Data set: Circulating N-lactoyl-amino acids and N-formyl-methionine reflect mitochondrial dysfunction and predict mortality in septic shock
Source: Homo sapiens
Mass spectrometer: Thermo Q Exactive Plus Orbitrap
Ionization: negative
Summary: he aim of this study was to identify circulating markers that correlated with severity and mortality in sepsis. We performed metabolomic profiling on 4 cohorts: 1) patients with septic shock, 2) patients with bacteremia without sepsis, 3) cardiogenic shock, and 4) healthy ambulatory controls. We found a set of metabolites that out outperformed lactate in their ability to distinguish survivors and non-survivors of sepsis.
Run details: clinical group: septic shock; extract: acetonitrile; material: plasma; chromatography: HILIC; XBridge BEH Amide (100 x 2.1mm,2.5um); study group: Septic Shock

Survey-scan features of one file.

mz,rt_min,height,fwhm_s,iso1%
139.000,5.46,6.5e4,9,-
71.877,5.46,5.4e4,6,-
89.875,5.46,4.2e4,5,-
744.853,5.48,8.7e5,8,21
588.834,5.48,8.1e5,10,16
356.940,5.48,6.1e5,9,11
490.857,5.48,5.8e5,16,-
846.803,5.48,5.8e5,6,98
550.878,5.48,5.8e5,10,14
784.788,5.48,5.5e5,8,27
433.907,5.48,5.0e5,9,-
604.866,5.48,3.9e5,12,15
256.947,5.48,3.5e5,17,-
882.766,5.48,2.6e5,8,24
538.897,5.48,2.1e5,6,74
214.956,5.48,2.0e5,15,-
865.781,5.48,2.0e5,5,90
844.828,5.48,1.7e5,8,-
172.041,5.48,1.7e5,8,-
650.876,5.48,1.7e5,6,-
171.006,5.48,1.6e5,12,-
258.964,5.48,1.3e5,12,-
980.741,5.48,1.2e5,6,-
748.851,5.48,1.2e5,7,-
982.735,5.48,9.7e4,5,-
71.878,5.48,9.3e4,6,-
296.919,5.48,9.3e4,8,-
840.753,5.48,8.4e4,9,-
328.900,5.48,8.3e4,10,-
592.831,5.48,7.9e4,8,-
489.873,5.48,7.0e4,5,-
88.238,5.48,6.5e4,9,-
536.882,5.48,5.7e4,5,-
546.823,5.48,4.6e4,9,-
144.973,5.50,2.2e5,15,-
240.952,5.50,2.0e5,10,-
492.855,5.50,2.0e5,16,-
139.994,5.50,1.4e5,19,-
293.919,5.50,1.4e5,14,-
510.885,5.50,1.4e5,9,-
155.923,5.50,1.1e5,13,-
340.927,5.50,9.6e4,13,-
644.801,5.50,8.5e4,16,-
337.975,5.50,6.6e4,12,-
157.055,5.52,6.1e5,10,-
678.912,5.52,5.8e5,5,-
160.993,5.52,3.2e5,13,-
228.028,5.52,3.0e5,6,-
187.109,5.52,2.3e5,8,-
776.890,5.52,1.7e5,5,-
158.069,5.52,1.3e5,12,-
412.907,5.52,1.1e5,10,-
285.086,5.52,1.0e5,6,-
310.944,5.52,7.4e4,9,-
440.948,5.54,7.5e5,5,-
130.051,5.54,5.5e5,8,-
283.995,5.54,4.8e5,5,-
289.003,5.54,4.8e5,6,-
191.007,5.54,4.5e5,7,-
479.949,5.54,4.4e5,6,-
414.008,5.54,4.3e5,6,-
147.017,5.54,4.1e5,6,-
157.014,5.54,4.0e5,10,-
223.068,5.54,3.3e5,3,-
538.925,5.54,3.2e5,6,-
156.962,5.54,3.1e5,10,-
92.048,5.54,3.0e5,6,-
718.848,5.54,2.9e5,5,-
316.031,5.54,2.5e5,3,-
442.946,5.54,2.4e5,5,-
577.925,5.54,2.2e5,5,-
344.969,5.54,2.0e5,6,-
484.938,5.54,2.0e5,6,-
620.870,5.54,1.9e5,5,-
680.914,5.54,1.8e5,5,-
367.966,5.54,1.8e5,3,-
288.984,5.54,1.8e5,6,-
540.923,5.54,1.6e5,5,-
522.894,5.54,1.6e5,6,-
582.914,5.54,1.6e5,6,-
172.002,5.54,1.4e5,5,-
169.002,5.54,1.4e5,5,-
119.045,5.54,1.3e5,7,-
199.038,5.54,1.2e5,12,-
383.979,5.54,1.1e5,5,-
375.009,5.54,9.8e4,13,-
230.043,5.54,8.6e4,12,-
146.025,5.54,8.4e4,10,-
164.983,5.54,8.2e4,5,-
328.938,5.54,6.7e4,7,-
215.044,5.56,6.3e5,5,-
370.078,5.56,5.5e5,5,-
175.012,5.56,4.8e5,7,-
170.033,5.56,3.9e5,7,-
205.090,5.56,3.1e5,5,-
244.994,5.56,2.8e5,5,-
326.940,5.56,2.7e5,7,-
408.034,5.56,2.4e5,3,-
424.917,5.56,1.8e5,7,-
213.039,5.56,1.7e5,6,-
170.043,5.56,1.5e5,5,-
369.007,5.56,1.3e5,6,-
267.090,5.56,1.3e5,8,-
466.985,5.56,9.7e4,5,-
213.961,5.56,8.4e4,9,-
277.134,5.58,6.3e5,7,-
219.038,5.58,2.5e5,6,-
268.104,5.58,2.1e5,7,-
326.016,5.58,2.0e5,5,-
156.967,5.58,1.8e5,6,-
222.048,5.58,1.6e5,6,-
168.018,5.58,1.5e5,5,-
197.105,5.58,1.2e5,7,-
171.037,5.58,1.1e5,5,-
274.124,5.58,7.6e4,6,-
141.955,5.58,7.4e4,17,-
179.038,5.60,7.7e5,6,-
311.098,5.60,4.2e5,5,-
278.082,5.60,3.3e5,6,-
211.075,5.60,2.4e5,7,-
221.031,5.60,2.3e5,6,-
371.119,5.60,2.3e5,6,-
229.085,5.60,1.6e5,7,-
265.075,5.60,1.2e5,7,-
184.073,5.60,1.1e5,5,-
266.055,5.60,1.1e5,5,-
154.062,5.60,8.4e4,6,-
120.017,5.60,8.1e4,6,-
90.010,5.60,7.0e4,8,-
113.036,5.60,6.1e4,6,-
244.113,5.60,6.0e4,21,-
201.124,5.62,6.9e5,6,-
85.005,5.62,4.8e5,15,-
168.078,5.62,3.7e5,9,-
271.070,5.62,2.2e5,4,-
350.870,5.62,1.6e5,13,-
296.882,5.62,1.1e5,8,-
448.847,5.62,9.0e4,17,-
352.868,5.62,7.6e4,5,-
196.994,5.62,6.1e4,6,-
199.170,5.62,4.8e4,7,-
155.046,5.64,6.3e5,5,-
116.960,5.64,4.6e5,6,-
252.893,5.64,3.6e5,7,-
193.035,5.64,3.5e5,5,-
236.861,5.64,3.2e5,6,-
196.926,5.64,1.8e5,9,-
254.891,5.64,1.1e5,6,-
187.038,5.64,1.1e5,7,-
394.859,5.64,1.1e5,5,-
177.041,5.64,9.6e4,6,-
92.026,5.64,8.9e4,6,-
192.957,5.64,7.1e4,6,-
97.965,5.64,6.6e4,17,-
122.036,5.64,5.5e4,5,-
134.047,5.64,4.7e4,7,-
134.036,5.64,4.6e4,5,-
146.082,5.66,7.1e5,5,-
216.028,5.66,5.8e5,5,-
73.030,5.66,5.7e5,53,-
212.160,5.66,4.9e5,5,-
129.019,5.66,4.5e5,6,-
117.019,5.66,4.1e5,4,-
160.949,5.66,3.1e5,5,-
127.050,5.66,1.4e5,7,-
283.264,5.66,6.4e4,7,-
112.040,5.66,3.9e4,5,-
72.009,5.68,7.4e5,4,-
196.983,5.68,6.7e5,6,-
145.014,5.68,2.9e5,5,-
140.033,5.68,2.9e5,4,-
102.064,5.68,6.9e4,23,-
336.971,5.69,6.9e5,5,-
255.056,5.69,6.3e5,5,-
170.043,5.69,6.2e5,8,-
373.061,5.71,7.5e5,5,-
568.010,5.71,7.4e5,5,-
106.986,5.71,4.3e5,38,-
537.067,5.71,3.9e5,7,-
754.974,5.71,3.7e5,5,-
174.037,5.71,2.8e5,25,-
733.013,5.71,1.7e5,5,-
455.064,5.73,6.0e5,5,-
813.016,5.73,4.7e5,7,-
223.133,5.73,3.3e5,13,-
305.204,5.73,3.3e5,14,-
280.979,5.73,2.8e5,8,-
554.041,5.73,2.6e5,10,-
836.975,5.73,2.3e5,8,-
223.035,5.75,4.8e5,36,-
97.027,5.75,3.1e5,7,-
109.986,5.75,1.2e5,6,-
238.031,5.77,8.3e5,5,-
70.340,5.77,8.1e5,25,-
127.997,5.77,8.0e5,32,-
308.031,5.77,6.4e5,7,-
484.040,5.77,6.1e5,6,-
732.056,5.77,6.0e5,6,-
469.057,5.77,4.5e5,14,-
566.043,5.77,4.4e5,8,-
79.451,5.77,4.0e5,8,-
128.005,5.77,3.7e5,23,-
386.773,5.77,2.6e5,21,-
534.017,5.79,5.6e5,21,-
185.043,5.79,4.9e5,24,-
390.034,5.79,4.5e5,17,-
141.936,5.79,4.4e5,6,-
809.523,5.79,3.2e5,11,-
73.002,5.79,1.7e5,8,-
82.114,5.79,1.6e5,26,-
140.959,5.81,6.8e5,14,-
140.993,5.81,6.0e5,16,-
141.033,5.81,4.5e5,11,-
305.000,5.81,4.3e5,11,-
113.993,5.83,3.6e5,36,-
973.028,5.83,2.1e5,9,-
331.000,5.83,1.6e5,14,-
891.025,5.85,3.8e5,16,-
97.027,5.85,3.6e5,24,-
118.970,5.85,3.5e5,22,-
986.012,5.85,3.3e5,14,-
701.023,5.85,2.7e5,30,-
371.014,5.85,2.5e5,16,-
387.285,5.85,2.2e5,14,-
70.339,5.85,1.9e5,21,-
880.047,5.87,7.1e5,7,-
717.044,5.87,7.0e5,33,-
850.023,5.87,5.1e5,11,-
686.018,5.87,4.3e5,9,-
304.846,5.87,4.0e5,15,-
79.451,5.87,3.8e5,23,-
792.483,5.87,3.5e5,10,-
645.016,5.87,2.9e5,16,-
741.006,5.87,2.6e5,20,-
727.522,5.87,2.4e5,8,-
119.035,5.89,6.2e5,7,-
144.025,5.89,5.0e5,29,-
799.047,5.89,2.7e5,10,-
289.012,5.89,2.6e5,37,-
171.028,5.89,2.6e5,37,-
87.045,5.89,1.9e5,10,-
71.014,5.89,1.8e5,17,-
781.003,5.89,1.4e5,5,-
413.053,5.90,6.5e5,6,-
495.056,5.90,5.2e5,5,-
801.087,5.90,4.7e5,5,-
128.035,5.90,4.5e5,5,-
932.026,5.90,2.9e5,17,-
739.502,5.92,5.8e5,8,-
331.051,5.92,5.8e5,7,-
768.021,5.92,5.5e5,14,-
210.050,5.92,4.9e5,5,-
141.001,5.92,4.6e5,13,-
577.060,5.92,3.4e5,5,-
305.052,5.92,3.3e5,13,-
140.009,5.92,2.7e5,36,-
362.982,5.92,2.6e5,24,-
108.007,5.92,1.9e5,7,-
141.031,5.94,7.2e5,10,-
340.051,5.96,1.7e5,7,-
517.061,5.98,7.2e5,7,-
350.045,5.98,5.6e5,8,-
432.048,5.98,5.3e5,6,-
268.042,5.98,4.4e5,7,-
172.033,5.98,3.8e5,8,-
318.069,5.98,3.7e5,9,-
681.067,5.98,3.2e5,5,-
188.045,5.98,2.7e5,6,-
903.507,5.98,1.9e5,5,-
698.024,5.98,1.8e5,18,-
387.279,5.98,1.8e5,7,-
599.065,6.00,4.1e5,8,-
211.030,6.00,3.5e5,6,-
295.052,6.00,3.3e5,9,-
223.130,6.00,3.1e5,9,-
305.200,6.00,3.1e5,8,-
141.129,6.00,2.9e5,33,-
304.995,6.00,2.6e5,5,-
514.051,6.00,2.6e5,7,-
292.011,6.00,1.9e5,31,-
213.049,6.02,8.1e5,8,-
280.979,6.02,2.9e5,7,-
293.034,6.02,1.9e5,6,-
459.059,6.02,1.5e5,5,-
113.036,6.02,1.2e5,8,-
100.010,6.04,4.0e5,36,-
286.973,6.04,2.3e5,10,-
108.007,6.04,2.0e5,17,-
193.035,6.06,6.9e5,6,-
275.039,6.06,4.9e5,5,-
845.466,6.08,2.3e5,9,85
329.988,6.08,2.3e5,17,-
255.233,6.08,1.8e5,6,-
116.972,6.10,6.2e5,18,-
338.095,6.10,5.4e5,5,-
885.964,6.10,4.8e5,16,-
168.028,6.10,4.7e5,5,-
247.985,6.10,1.5e5,7,-
131.083,6.12,6.6e5,5,-
250.031,6.12,4.7e5,5,-
183.014,6.12,3.2e5,30,-
680.958,6.13,8.2e5,16,-
635.992,6.13,4.5e5,13,-
688.974,6.13,4.4e5,13,-
647.972,6.13,3.6e5,9,-
328.000,6.13,2.9e5,17,-
73.002,6.13,2.8e5,9,-
592.029,6.13,2.6e5,32,-
354.016,6.13,1.6e5,14,-
774.942,6.13,1.3e5,11,-
223.029,6.15,8.3e5,36,-
616.497,6.15,6.4e5,10,-
862.506,6.15,4.2e5,10,-
833.484,6.15,3.4e5,9,-
914.986,6.15,3.3e5,28,101
838.042,6.15,3.1e5,26,-
804.465,6.15,2.1e5,11,-
691.194,6.15,1.7e5,32,-
698.025,6.17,1.5e5,5,-
696.989,6.19,8.3e5,26,-
657.499,6.19,7.4e5,8,-
778.992,6.19,6.6e5,26,-
533.992,6.19,6.4e5,10,-
140.107,6.19,5.0e5,14,-
141.935,6.19,4.9e5,14,-
545.973,6.19,4.7e5,17,-
79.451,6.19,4.6e5,7,-
821.504,6.19,4.3e5,8,-
659.002,6.19,3.8e5,15,-
619.020,6.19,3.1e5,9,-
729.976,6.19,3.0e5,17,-
932.026,6.19,2.9e5,8,-
606.971,6.19,2.8e5,18,-
955.987,6.19,2.7e5,16,-
645.017,6.19,2.7e5,7,-
770.977,6.19,2.6e5,11,-
809.525,6.19,2.4e5,8,-
386.774,6.19,2.3e5,8,-
850.526,6.19,2.1e5,8,-
879.546,6.19,2.0e5,9,-
88.563,6.19,1.7e5,15,-
70.451,6.19,1.6e5,13,-
91.226,6.19,1.4e5,8,-
586.975,6.21,8.3e5,16,-
862.004,6.21,6.9e5,11,-
873.984,6.21,6.4e5,9,-
860.995,6.21,5.7e5,9,-
832.984,6.21,5.6e5,11,-
594.990,6.21,5.5e5,13,-
537.017,6.21,5.2e5,34,-
76.257,6.21,5.1e5,34,-
803.962,6.21,5.0e5,13,-
780.503,6.21,5.0e5,11,-
710.481,6.21,4.9e5,10,-
575.495,6.21,4.6e5,10,-
944.006,6.21,4.4e5,9,-
669.479,6.21,4.1e5,13,-
920.046,6.21,4.0e5,21,-
628.478,6.21,3.9e5,14,-
553.013,6.21,3.8e5,34,-
721.959,6.21,3.8e5,16,72
150.056,6.21,3.1e5,35,-
96.759,6.21,3.1e5,34,-
884.957,6.21,3.0e5,18,-
897.509,6.21,3.0e5,14,-
554.040,6.21,2.8e5,16,-
967.968,6.21,2.4e5,8,-
673.029,6.21,2.3e5,11,-
966.958,6.21,2.2e5,15,-
387.284,6.21,2.0e5,14,-
504.971,6.21,1.7e5,17,-
109.986,6.21,1.2e5,8,-
155.033,6.23,4.0e5,36,-
792.484,6.23,3.9e5,11,72
141.936,6.23,3.5e5,5,-
126.006,6.23,3.5e5,6,-
553.989,6.23,3.3e5,17,-
973.027,6.23,2.2e5,7,-
71.156,6.23,8.9e4,11,-
616.020,6.25,3.9e5,11,-
429.024,6.25,2.6e5,31,-
639.957,6.25,2.4e5,16,-
265.017,6.25,2.3e5,37,-
450.980,6.27,7.0e5,18,-
140.995,6.27,3.9e5,3,-
81.991,6.27,3.8e5,26,-
598.955,6.27,3.4e5,13,-
238.994,6.27,1.9e5,6,-
101.011,6.27,9.3e4,10,-
204.971,6.29,7.2e5,17,-
368.976,6.29,5.9e5,6,-
286.974,6.29,5.7e5,5,-
434.949,6.29,2.1e5,3,-
516.952,6.29,1.6e5,14,-
71.014,6.29,1.4e5,25,-
193.035,6.31,8.7e5,3,-
119.035,6.31,7.2e5,25,6
165.040,6.31,7.0e5,14,-
104.036,6.31,6.4e5,5,-
116.929,6.31,6.2e5,8,-
